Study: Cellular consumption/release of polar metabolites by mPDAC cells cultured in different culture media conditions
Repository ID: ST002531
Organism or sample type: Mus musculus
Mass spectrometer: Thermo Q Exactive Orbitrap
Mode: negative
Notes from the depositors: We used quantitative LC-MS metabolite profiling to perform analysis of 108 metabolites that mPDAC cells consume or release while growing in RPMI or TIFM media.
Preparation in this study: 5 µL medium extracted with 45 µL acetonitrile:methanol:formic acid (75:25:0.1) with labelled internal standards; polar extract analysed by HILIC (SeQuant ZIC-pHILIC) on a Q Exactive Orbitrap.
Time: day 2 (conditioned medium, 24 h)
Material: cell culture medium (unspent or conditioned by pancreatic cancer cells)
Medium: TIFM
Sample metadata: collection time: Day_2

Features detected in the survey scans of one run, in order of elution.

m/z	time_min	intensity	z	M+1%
164.037	2.65	2.5e4	-	-
94.994	2.65	2.1e4	-	-
174.025	2.65	2.1e4	-	-
208.936	2.67	1.3e5	-	-
174.956	2.67	8.1e4	-	-
213.966	2.67	7.1e4	-	-
114.935	2.67	4.5e4	-	-
195.090	2.67	2.2e4	-	-
137.988	2.67	2.2e4	-	-
81.046	2.67	2.0e4	-	-
135.046	2.69	4.5e4	-	-
203.004	2.69	4.0e4	-	-
137.992	2.69	2.7e4	-	-
192.068	2.69	2.2e4	-	-
159.479	2.71	3.1e4	-	-
134.974	2.71	2.3e4	-	-
146.989	2.71	2.2e4	-	-
117.930	2.73	1.1e5	-	-
210.933	2.73	5.7e4	-	-
116.908	2.73	2.6e4	-	-
170.998	2.75	2.1e5	-	-
76.971	2.75	1.2e5	-	-
191.021	2.75	9.2e4	-	-
242.009	2.75	3.7e4	-	-
337.901	2.75	3.5e4	-	-
196.912	2.75	3.2e4	-	-
118.905	2.75	3.1e4	-	-
143.036	2.75	2.3e4	-	-
179.013	2.77	1.2e5	-	-
91.031	2.77	4.2e4	-	-
164.048	2.77	3.6e4	-	-
85.013	2.77	3.5e4	-	-
313.933	2.77	2.5e4	-	-
214.990	2.77	2.4e4	-	-
411.093	2.79	3.5e4	-	-
188.941	2.81	7.6e4	-	-
147.013	2.81	4.0e4	-	-
138.021	2.81	2.9e4	-	-
423.945	2.81	2.9e4	-	-
233.926	2.81	2.0e4	-	-
91.023	2.84	5.8e4	-	-
310.905	2.84	3.6e4	-	-
113.025	2.84	3.2e4	-	-
270.891	2.84	2.8e4	-	-
104.004	2.84	2.8e4	-	-
307.122	2.84	2.7e4	-	-
184.970	2.86	4.5e4	-	-
115.005	2.86	3.7e4	-	-
235.956	2.88	1.7e5	-	-
139.065	2.88	7.4e4	-	-
94.984	2.88	3.6e4	-	-
252.886	2.90	6.1e4	-	-
118.928	2.90	3.5e4	-	-
194.942	2.90	3.0e4	-	-
86.000	2.92	7.5e4	-	-
196.905	2.94	9.1e4	-	-
274.883	2.94	4.5e4	-	-
162.962	2.94	3.4e4	-	-
78.920	2.94	3.2e4	-	-
176.897	2.94	2.1e4	-	-
232.927	2.96	1.2e5	-	-
254.884	2.98	5.3e4	-	-
423.929	2.98	2.8e4	-	-
350.864	3.00	6.1e4	1	30
178.052	3.00	5.4e4	-	-
335.905	3.00	3.4e4	-	-
414.879	3.00	3.1e4	-	-
135.946	3.02	6.1e4	-	-
194.057	3.02	2.0e4	-	-
553.694	3.04	2.2e4	-	-
165.021	3.10	2.3e4	-	-
125.037	3.12	3.6e4	-	-
420.858	3.12	2.2e4	-	-
138.989	3.14	6.9e4	-	-
115.922	3.14	2.5e4	-	-
197.105	3.16	1.2e5	-	-
104.004	3.16	2.4e4	-	-
473.286	3.16	2.1e4	-	-
865.169	3.16	2.1e4	-	-
75.007	3.20	1.3e5	-	-
697.299	3.20	2.1e4	-	-
334.972	3.20	2.1e4	-	-
312.175	3.24	2.8e4	-	-
188.988	3.26	7.5e4	-	-
163.989	3.26	2.2e4	-	-
211.099	3.30	2.3e4	-	-
124.008	3.32	1.3e5	-	-
152.004	3.32	7.7e4	-	-
127.012	3.32	5.4e4	-	-
141.925	3.32	4.7e4	-	-
159.481	3.32	3.5e4	-	-
104.004	3.32	2.3e4	-	-
281.251	3.34	4.0e4	-	-
159.479	3.34	3.2e4	-	-
75.015	3.36	6.8e4	-	-
637.903	3.36	3.2e4	-	-
133.925	3.36	2.6e4	-	-
132.924	3.38	2.4e5	-	-
380.909	3.38	3.4e4	-	-
423.921	3.38	3.2e4	-	-
93.010	3.38	2.0e4	-	-
115.922	3.40	3.7e4	-	-
448.310	3.40	2.2e4	-	-
163.114	3.42	1.3e5	-	-
164.985	3.42	4.2e4	-	-
199.009	3.42	2.3e4	-	-
154.089	3.44	1.1e5	-	-
336.330	3.44	3.9e4	-	-
137.992	3.44	2.1e4	-	-
149.062	3.46	4.0e4	-	-
260.131	3.46	2.0e4	-	-
108.997	3.48	2.4e5	-	-
115.077	3.48	1.3e5	-	-
143.109	3.48	1.1e5	-	-
238.110	3.48	2.5e4	-	-
164.118	3.48	2.4e4	-	-
235.123	3.48	2.3e4	-	-
152.073	3.48	2.2e4	-	-
75.016	3.50	4.3e4	-	-
285.128	3.50	3.6e4	-	-
159.484	3.50	3.0e4	-	-
221.157	3.50	2.5e4	-	-
85.005	3.50	2.5e4	-	-
147.013	3.52	1.5e5	-	-
307.122	3.52	1.5e5	-	-
164.048	3.52	1.4e5	-	-
135.046	3.52	1.4e5	-	-
131.072	3.52	1.0e5	-	-
233.069	3.52	4.5e4	-	-
372.160	3.52	4.5e4	-	-
99.010	3.52	4.2e4	-	-
165.057	3.52	4.1e4	-	-
171.068	3.52	3.7e4	-	-
637.916	3.52	2.9e4	-	-
206.051	3.52	2.9e4	-	-
226.020	3.52	2.8e4	-	-
202.110	3.52	2.8e4	-	-
157.088	3.52	2.3e4	-	-
187.063	3.52	2.1e4	-	-
75.007	3.54	1.1e5	-	-
101.062	3.54	8.3e4	-	-
192.068	3.54	6.1e4	-	-
158.084	3.54	5.0e4	-	-
133.088	3.54	4.8e4	-	-
178.967	3.54	4.2e4	-	-
165.051	3.54	4.1e4	-	-
209.047	3.54	3.9e4	-	-
285.075	3.54	3.9e4	-	-
122.039	3.54	3.7e4	-	-
143.073	3.54	3.7e4	-	-
116.935	3.54	3.6e4	-	-
94.978	3.54	3.5e4	-	-
159.068	3.54	3.4e4	-	-
157.052	3.54	3.2e4	-	-
346.092	3.54	3.2e4	-	-
321.012	3.54	3.1e4	-	-
220.067	3.54	2.8e4	-	-
407.035	3.54	2.6e4	-	-
147.068	3.54	2.6e4	-	-
129.078	3.54	2.5e4	-	-
137.968	3.54	2.4e4	-	-
215.116	3.54	2.3e4	-	-
190.056	3.54	2.3e4	-	-
553.721	3.54	2.3e4	-	-
304.081	3.56	7.4e4	-	-
162.904	3.56	5.8e4	-	-
164.901	3.56	3.7e4	-	-
180.071	3.56	3.6e4	-	-
277.062	3.56	3.4e4	-	-
323.010	3.56	3.3e4	-	-
248.082	3.56	3.0e4	-	-
123.057	3.56	2.6e4	-	-
405.162	3.56	2.5e4	-	-
149.002	3.56	2.4e4	-	-
75.012	3.58	4.1e4	-	-
293.109	3.58	4.0e4	-	-
144.047	3.58	2.5e4	-	-
194.057	3.60	2.6e5	-	-
188.037	3.60	1.1e5	-	-
75.012	3.60	8.1e4	-	-
194.078	3.60	4.2e4	-	-
149.029	3.60	3.3e4	-	-
115.005	3.60	2.7e4	-	-
150.067	3.62	3.9e4	-	-
187.907	3.62	3.6e4	-	-
368.024	3.62	3.3e4	-	-
162.962	3.62	3.1e4	-	-
196.868	3.64	1.8e5	-	-
194.870	3.64	1.6e5	-	-
125.901	3.64	1.3e5	-	-
114.937	3.64	1.1e5	-	-
214.835	3.64	1.1e5	-	-
130.932	3.64	7.8e4	-	-
167.853	3.64	4.1e4	-	-
268.052	3.64	2.3e4	-	-
143.917	3.66	2.1e5	-	-
212.837	3.66	9.7e4	-	-
205.834	3.66	9.1e4	-	-
195.062	3.66	8.1e4	-	-
203.836	3.66	7.5e4	-	-
